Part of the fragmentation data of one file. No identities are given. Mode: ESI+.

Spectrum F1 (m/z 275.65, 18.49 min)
strong (>30%): 258.03
medium (5-30%): 244.03 231.05 157.88 243.01 259.10 117.97 257.02
weak (<5%): 241.97 212.01 184.91 206.88 210.09

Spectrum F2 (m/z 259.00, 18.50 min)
strong (>30%): 242.99 210.00 140.92 139.89 241.08 240.09
medium (5-30%): 117.93 197.98 243.94 222.07 214.05 210.98 129.05 168.83 182.06 144.03 214.95 190.85

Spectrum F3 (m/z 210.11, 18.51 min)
strong (>30%): 181.00 191.98 165.94
medium (5-30%): 182.01 163.97 191.02 193.01 124.88 183.15 164.93 135.98 168.90 151.05 152.95 83.83
weak (<5%): 167.92 186.78 122.94

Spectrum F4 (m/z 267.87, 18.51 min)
strong (>30%): 202.99 164.86 223.99 208.86
medium (5-30%): 249.05 249.99 180.90 203.97 177.03 135.93
weak (<5%): 257.94 122.02 191.97 226.09 221.13 236.95 207.98 239.00

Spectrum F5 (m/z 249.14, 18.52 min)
strong (>30%): 221.06
medium (5-30%): 222.14 231.96 231.10 179.12 207.13 204.01 205.21 202.97
weak (<5%): 177.16 109.94 167.04 168.69 234.02 165.99 124.92 163.99 207.95

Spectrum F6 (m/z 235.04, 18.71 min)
strong (>30%): 165.95 207.00 161.98 109.92
medium (5-30%): 117.94 217.03 189.95 137.89 166.96 208.09 69.84 217.99 191.02 162.98
weak (<5%): 110.99 131.98

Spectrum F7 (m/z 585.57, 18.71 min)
strong (>30%): 568.31 467.16 567.33 385.23 458.69
medium (5-30%): 569.28 468.27 439.26 425.12 550.31 566.20 525.38 514.36 459.41 485.30 541.34 549.21 532.32

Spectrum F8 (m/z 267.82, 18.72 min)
strong (>30%): 203.00 164.88 223.95 208.90
medium (5-30%): 249.04 250.05 180.96 204.00 176.95 257.88
weak (<5%): 258.49 121.91 220.96 208.05 136.01 239.21 226.04 206.96

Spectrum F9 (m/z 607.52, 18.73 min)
strong (>30%): 588.07 589.08
medium (5-30%): 590.11 330.99 329.97 348.91 561.15 347.98 332.02 355.04 572.98
weak (<5%): 507.41 355.97 307.16 562.16 591.07 558.06 349.99

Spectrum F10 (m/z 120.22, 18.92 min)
strong (>30%): 58.86 73.91 101.84 59.82 57.87
medium (5-30%): 107.84 72.86 100.96
weak (<5%): 116.77 102.86 98.91

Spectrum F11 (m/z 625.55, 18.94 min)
strong (>30%): 607.26 524.34 606.17 424.22
medium (5-30%): 423.23 523.40 581.32 324.33 552.27 608.13 323.24 580.22 507.34 407.18 419.16 550.21 609.03 406.30

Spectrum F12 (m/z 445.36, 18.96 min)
strong (>30%): 398.90 330.05 427.16 428.13 426.19
medium (5-30%): 338.75 347.01 264.93 348.12 385.02 429.09 400.14 316.16 398.05 263.91 354.14 331.10 327.12

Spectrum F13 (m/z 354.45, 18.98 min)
strong (>30%): 273.00 273.61 264.21
medium (5-30%): 345.13 309.06 264.91 255.92 240.08 192.50 354.37 323.31 300.49 132.95 299.41
weak (<5%): 263.55 310.27 224.18 327.18

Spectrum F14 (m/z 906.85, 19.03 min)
strong (>30%): 887.73 888.94 889.99
medium (5-30%): 887.17 861.09 472.64 502.68 343.13 469.41 458.50
weak (<5%): 886.45 547.91 476.55 847.55 416.45 520.09 464.36 454.00

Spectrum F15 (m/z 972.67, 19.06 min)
strong (>30%): 952.84 953.86 954.84 478.45
medium (5-30%): 522.54 506.46 492.44 960.97 502.51 472.46 479.53 490.55 477.54 464.36 436.54 460.32 538.23 377.22

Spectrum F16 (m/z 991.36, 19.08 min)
strong (>30%): 972.81 971.67 973.84 974.83 494.49
medium (5-30%): 944.93 978.41 495.59 493.63 968.57 970.72 925.67 945.54 478.64 505.14 487.57 942.72 523.92

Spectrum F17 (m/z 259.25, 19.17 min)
strong (>30%): 242.99 210.04
medium (5-30%): 197.97 243.99 241.03 240.04 211.05 182.00 245.02
weak (<5%): 242.07 221.99 215.02 198.95 214.03 128.99 211.98 231.07

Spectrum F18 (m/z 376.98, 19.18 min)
strong (>30%): 358.18 359.19 261.15 316.80 286.80 196.93 332.09 331.06
medium (5-30%): 230.00 330.02 341.13 367.39 360.07 231.19 285.94 256.90 300.94 370.15

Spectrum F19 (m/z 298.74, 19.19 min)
strong (>30%): 253.95 281.01
medium (5-30%): 280.23 271.02 255.06 288.79 266.01 136.01 211.00 230.04 207.80 165.99 200.14 263.11 226.03 239.07 281.84 289.65

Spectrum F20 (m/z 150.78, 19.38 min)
strong (>30%): 132.84
medium (5-30%): 103.86 131.92 109.84 129.95 127.83 139.21
weak (<5%): 133.86 80.92 102.03

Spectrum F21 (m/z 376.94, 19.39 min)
strong (>30%): 229.92 358.14 261.00 359.09
medium (5-30%): 248.12 245.13 262.23 140.14 345.30 257.08 329.90 196.64 366.63 359.79 249.14 368.11 231.14 316.68

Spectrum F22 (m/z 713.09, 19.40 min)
strong (>30%): 694.24 667.24 693.37 695.20 668.32 696.18 669.35
medium (5-30%): 528.11 676.53 582.14 596.26 583.04 629.95 651.98 597.21 565.10 521.24 639.34

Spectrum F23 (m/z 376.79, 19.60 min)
strong (>30%): 229.88 358.09
medium (5-30%): 359.17 261.11 286.53 262.16 366.92 248.16 230.74 245.11 258.13 196.89 247.27 242.93 117.87 228.26 331.31 332.14

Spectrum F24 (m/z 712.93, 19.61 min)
strong (>30%): 667.25 694.14 693.29 695.01 668.27 669.29
medium (5-30%): 566.24 578.34 696.18 627.93 597.38 596.30 665.96 677.15 689.91 582.05 643.43 521.15

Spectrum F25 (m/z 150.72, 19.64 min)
strong (>30%): 132.91 103.85
medium (5-30%): 131.89 109.86 129.90
weak (<5%): 127.84 101.91 139.20

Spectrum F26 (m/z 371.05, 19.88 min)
strong (>30%): 352.23 353.18
medium (5-30%): 254.14 281.07 336.32 354.15 327.10 309.97 361.25 335.24
weak (<5%): 324.01 343.01 340.91 355.14 325.00 362.40 118.13 311.04

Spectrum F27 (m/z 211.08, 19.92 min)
strong (>30%): 183.05 182.03 193.02 191.99 168.91
medium (5-30%): 166.06 165.06 125.04 194.07 167.04 125.93 69.97 83.96 168.02 164.08 186.92 181.11 152.96

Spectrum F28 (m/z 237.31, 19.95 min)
strong (>30%): 166.95 208.08 163.00 165.94 218.02 109.92 192.00 148.90
medium (5-30%): 190.98 110.92 162.02 209.09 219.03 119.07 117.99 219.99 207.11 138.94

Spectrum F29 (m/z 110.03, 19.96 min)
strong (>30%): 92.77 93.88 83.00
medium (5-30%): 84.04
weak (<5%): 80.78 81.96

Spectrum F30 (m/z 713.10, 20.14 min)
strong (>30%): 667.23 695.18 694.16 668.32
medium (5-30%): 693.22 669.24 696.20 652.14 582.11 622.80 584.08 670.22 567.14 638.03 682.20 683.26 639.03 566.03

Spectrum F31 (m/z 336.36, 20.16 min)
strong (>30%): 319.05 265.02 318.09 317.08
medium (5-30%): 326.33 205.88 218.10 207.95 257.09 203.96 174.88 216.98 275.97 290.03 291.99 274.97 246.90 301.11

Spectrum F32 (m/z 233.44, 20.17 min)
strong (>30%): 223.22 205.05 215.00 187.06 214.03 202.00 142.90 216.11 202.59 224.17
medium (5-30%): 172.91 188.04 189.96 189.06 103.89 127.96 126.90 203.19

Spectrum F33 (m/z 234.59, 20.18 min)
strong (>30%): 165.95 207.03 162.03 109.93
medium (5-30%): 117.91 189.98 217.02 137.90 69.88
weak (<5%): 190.98 217.96

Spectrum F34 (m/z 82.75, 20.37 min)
strong (>30%): 69.80 78.77 60.87
medium (5-30%): 54.87
weak (<5%): 70.42

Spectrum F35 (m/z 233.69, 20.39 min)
strong (>30%): 215.00 205.01 103.89 215.97
medium (5-30%): 187.00 224.13 223.59 175.10 117.98 142.86 203.06 202.50 187.92 205.95 173.06 210.00 224.72 189.12

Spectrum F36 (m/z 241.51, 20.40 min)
strong (>30%): 225.11
medium (5-30%): 150.79 180.84 224.06 222.97 152.89 111.90
weak (<5%): 129.10 222.07 231.40 232.25 210.92 197.05 198.11 209.99 196.13 167.94 195.06

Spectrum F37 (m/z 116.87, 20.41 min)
strong (>30%): 69.83
medium (5-30%): 57.87 58.83 70.85 99.86 97.88
weak (<5%): 87.92 71.83 98.81 73.88

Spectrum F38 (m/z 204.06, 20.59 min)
strong (>30%): 184.91 142.91 73.88 185.92
medium (5-30%): 112.89 160.95 130.06 161.98 131.80 175.04 158.09 191.83 160.25 182.63 115.94 166.86 83.81 186.97

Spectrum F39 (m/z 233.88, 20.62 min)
strong (>30%): 165.94 207.05 162.00 109.94
medium (5-30%): 189.95 217.00 137.91 69.84 215.02
weak (<5%): 191.00 103.89 215.99 218.04 224.16 205.14

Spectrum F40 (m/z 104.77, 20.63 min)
strong (>30%): 86.81 85.87
medium (5-30%): 57.84
weak (<5%): 92.21 87.94

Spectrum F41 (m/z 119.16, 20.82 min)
strong (>30%): 58.81 57.87
medium (5-30%): 71.91 100.77 100.03
weak (<5%): 72.81 59.66

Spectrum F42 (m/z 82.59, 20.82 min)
strong (>30%): 69.92 78.82 60.91
medium (5-30%): 54.82

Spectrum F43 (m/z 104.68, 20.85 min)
strong (>30%): 86.82 85.80
medium (5-30%): 57.84
weak (<5%): 92.14 87.83

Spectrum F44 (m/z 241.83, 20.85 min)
strong (>30%): 225.05 223.01
medium (5-30%): 224.06 150.85 180.85 231.83 167.98 111.85 210.87 151.95 217.00
weak (<5%): 129.09 152.90 210.00 181.89 199.97 195.05 196.01

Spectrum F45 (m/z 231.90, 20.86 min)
strong (>30%): 208.20 218.00
medium (5-30%): 223.52 201.95 180.74 217.17 149.94 104.01 171.83 186.60 195.65 209.19 86.02 222.44 210.29 200.29
weak (<5%): 150.81 205.74

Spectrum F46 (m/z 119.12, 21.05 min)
strong (>30%): 57.83 58.81
medium (5-30%): 71.92 99.95
weak (<5%): 100.94 59.93 72.73

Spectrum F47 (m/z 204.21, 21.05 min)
strong (>30%): 142.83 184.97 73.83 186.09 112.86
medium (5-30%): 182.94 86.01 183.55 132.09 175.09 192.01 83.99 144.03 187.16 120.09 195.45 97.93 160.90

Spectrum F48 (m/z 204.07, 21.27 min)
strong (>30%): 184.90 73.86 142.93
medium (5-30%): 185.89 85.95 112.88 183.66 191.91 131.95 157.99 97.80 161.98 130.03 175.19 116.08 86.83 192.41 139.05

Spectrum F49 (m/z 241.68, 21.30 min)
strong (>30%): 225.10 222.97
medium (5-30%): 150.82 224.03 180.82 167.89 128.98 111.87 152.87 210.73
weak (<5%): 232.05 196.03 151.91 196.99 231.54 195.09 182.03 217.91

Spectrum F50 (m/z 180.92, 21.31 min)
strong (>30%): 120.88
medium (5-30%): 155.02 162.97 153.96 164.02 69.76
weak (<5%): 180.59 157.05

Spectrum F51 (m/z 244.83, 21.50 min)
strong (>30%): 227.03 226.04 216.98 181.03
medium (5-30%): 146.94 184.96 228.03 230.00 200.05 119.92 228.99 128.93 197.97 199.05 111.93 214.96 235.12 214.06

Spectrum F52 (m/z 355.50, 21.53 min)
strong (>30%): 337.07 225.93 338.06 336.10 146.98
medium (5-30%): 205.87 298.07 250.14 310.09 240.13 130.09 208.96 273.83 208.07 128.99 265.08 345.51 295.03

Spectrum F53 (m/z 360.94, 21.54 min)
strong (>30%): 324.96 244.98
medium (5-30%): 343.05 342.09 213.96 162.81 326.10 245.99
weak (<5%): 243.11 350.97 180.93 344.15 244.40 352.49 270.06 179.86 117.99 270.60

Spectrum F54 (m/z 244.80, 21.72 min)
strong (>30%): 226.99 217.01 226.04 181.01
medium (5-30%): 146.95 185.02 229.98 119.93 199.95 228.07 228.98 198.08 129.06 234.86 214.06 111.85 235.79 208.92

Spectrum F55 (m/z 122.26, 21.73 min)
strong (>30%): 113.30
medium (5-30%): 122.37 104.12 109.87
weak (<5%): 110.75 105.00 99.25 54.82 102.96 101.44 92.87 109.24 74.94 99.86 96.91 80.92

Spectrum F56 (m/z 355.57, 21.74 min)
strong (>30%): 337.09 225.92 338.12 146.95 130.01
medium (5-30%): 298.14 249.99 205.93 209.02 336.13 129.03 240.16 311.10 310.17 208.00 294.98 283.14 241.11

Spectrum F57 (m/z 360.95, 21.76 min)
strong (>30%): 324.88 245.06
medium (5-30%): 342.13 343.15 213.91 325.97 344.11 246.04
weak (<5%): 242.98 162.81 180.97 270.13 270.92 338.40 213.04 228.07 244.15 315.02

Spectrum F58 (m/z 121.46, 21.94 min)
strong (>30%): 109.06 109.81 112.43 72.96 100.23
medium (5-30%): 92.92 118.26 111.75 118.88 74.82 100.89 107.93 102.91 93.99 106.85 119.39 80.91 117.58

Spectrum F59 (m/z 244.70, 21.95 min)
strong (>30%): 227.00 226.04 180.99 217.04
medium (5-30%): 184.97 147.02 230.00 228.01 119.92 200.03 228.96 234.95 111.88 128.94 199.10 235.88 198.12 214.04

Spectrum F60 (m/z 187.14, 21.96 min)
strong (>30%): 167.86 168.90
medium (5-30%): 157.93 169.95 141.95 174.75
weak (<5%): 177.94 69.84 159.05 112.89 115.93 140.97 121.89 175.68

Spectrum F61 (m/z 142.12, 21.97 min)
strong (>30%): 114.00 112.99 98.04 74.03 123.99 111.05
medium (5-30%): 134.99 83.10 123.01 131.73 142.13 57.92 84.77 114.86 96.05 97.23
weak (<5%): 69.96 68.00

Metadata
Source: Streptomyces roseosporus
Acquired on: LTQ FT
Preparation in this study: Colonies on agar analysed directly by nanoDESI-MS on an LTQ FT instrument, polar extraction solvent, sampled at days 2, 3 and 4.
Material: colony on agar
Method: nanoDESI-MS, LTQ FT
Time: day 4
Extract: polar
Medium: agar medium
Treatment: actinobacterial signaling metabolite (HYM)
Study: Streptomyces roseosporus vs. bacterial signaling metabolite
Repository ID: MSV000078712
